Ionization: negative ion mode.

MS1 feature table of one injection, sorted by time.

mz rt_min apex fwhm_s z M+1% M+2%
453.047 3.42 2.1e1 5 - - -
502.973 3.42 9.5e0 4 - - -
152.896 3.43 3.1e1 10 - - -
170.832 3.43 2.7e1 6 - - -
385.110 3.44 5.2e1 4 - - -
478.081 3.45 2.3e1 5 - - -
162.888 3.45 8.1e0 4 - - -
551.175 3.48 3.8e1 4 - - -
183.014 3.48 1.2e1 3 - - -
102.947 3.49 2.2e1 18 - - -
115.918 3.49 8.8e0 13 - - -
160.039 3.50 4.0e1 3 - - -
178.976 3.50 7.1e0 10 - - -
116.927 3.52 3.2e1 6 - - -
611.147 3.53 1.7e1 4 - - -
385.115 3.53 1.5e1 4 - - -
193.052 3.53 8.1e0 2 - - -
173.873 3.53 5.8e0 3 - - -
626.145 3.55 1.9e1 4 - - -
757.203 3.55 1.2e1 4 - - -
132.869 3.57 9.1e0 8 - - -
162.835 3.57 5.7e0 5 - - -
455.097 3.58 2.1e1 5 - - -
170.830 3.59 1.3e1 5 - - -
450.055 3.59 7.1e0 4 - - -
146.943 3.59 1.0e1 4 - - -
337.099 3.60 2.4e1 4 - - -
134.863 3.61 1.4e1 4 - - -
152.897 3.61 8.3e0 3 - - -
174.829 3.61 6.7e0 4 - - -
103.920 3.62 1.4e1 5 - - -
118.990 3.62 6.1e0 11 - - -
112.982 3.67 7.1e0 3 - - -
521.198 3.68 4.3e1 2 - - -
117.928 3.68 7.1e0 5 - - -
510.093 3.70 7.0e1 4 - - -
338.111 3.70 3.7e1 2 - - -
247.057 3.70 4.4e1 4 - - -
455.102 3.70 2.6e1 4 - - -
446.085 3.70 1.2e1 4 - - -
969.453 3.71 7.1e0 3 - - -
172.094 3.72 2.1e1 3 - - -
351.119 3.73 2.7e1 3 - - -
190.928 3.73 9.1e0 7 - - -
493.094 3.74 3.3e1 5 - - -
1133.305 3.75 5.2e1 3 - - -
763.152 3.75 9.1e0 5 - - -
511.086 3.75 7.1e0 4 - - -
101.024 3.75 1.1e1 3 - - -
785.145 3.75 1.0e1 3 - - -
409.968 3.75 9.1e0 2 - - -
590.983 3.75 6.3e0 6 - - -
161.042 3.76 2.7e1 3 - - -
146.936 3.78 8.1e0 5 - - -
170.835 3.79 1.5e1 6 - - -
102.950 3.79 1.3e1 3 - - -
117.930 3.80 7.1e0 3 - - -
583.200 3.81 2.5e1 3 - - -
494.087 3.81 2.8e1 4 - - -
533.042 3.83 5.4e1 4 - - -
529.036 3.83 4.6e1 3 - - -
493.098 3.83 2.5e1 4 - - -
879.149 3.84 7.0e1 3 - - -
116.928 3.84 5.6e1 6 - - -
439.034 3.84 4.6e1 3 1 29 -
881.144 3.84 4.5e1 3 - - -
423.079 3.84 3.9e1 3 - - -
400.096 3.84 3.7e1 3 - - -
922.113 3.84 2.8e1 2 - - -
1598.408 3.84 2.7e1 2 - - -
541.019 3.84 2.7e1 4 - - -
971.082 3.84 2.1e1 3 - - -
611.136 3.84 1.5e1 5 - - -
132.867 3.84 1.5e1 5 - - -
672.232 3.84 1.1e1 4 - - -
101.021 3.84 1.1e1 5 - - -
511.979 3.85 6.4e1 4 1 38 -
520.003 3.85 5.7e1 5 - - -
869.141 3.85 4.8e1 3 - - -
528.033 3.85 4.6e1 4 - - -
535.035 3.85 2.8e1 2 - - -
443.051 3.85 2.8e1 4 - - -
990.211 3.85 2.7e1 2 - - -
419.105 3.85 2.6e1 3 - - -
486.042 3.85 2.4e1 3 - - -
455.093 3.85 2.2e1 3 - - -
113.026 3.85 1.6e1 5 - - -
629.956 3.86 3.8e1 3 - - -
827.165 3.86 2.9e1 4 - - -
543.057 3.86 1.1e1 3 - - -
115.918 3.86 9.6e0 7 - - -
306.076 3.87 1.3e1 3 - - -
134.872 3.88 1.2e1 4 - - -
331.999 3.89 1.1e1 3 - - -
102.946 3.91 1.2e1 5 - - -
116.925 3.92 3.3e1 7 - - -
532.978 3.92 2.2e1 3 - - -
494.065 3.92 6.8e1 3 - - -
1008.042 3.92 6.4e1 2 - - -
955.132 3.92 6.4e1 3 - - -
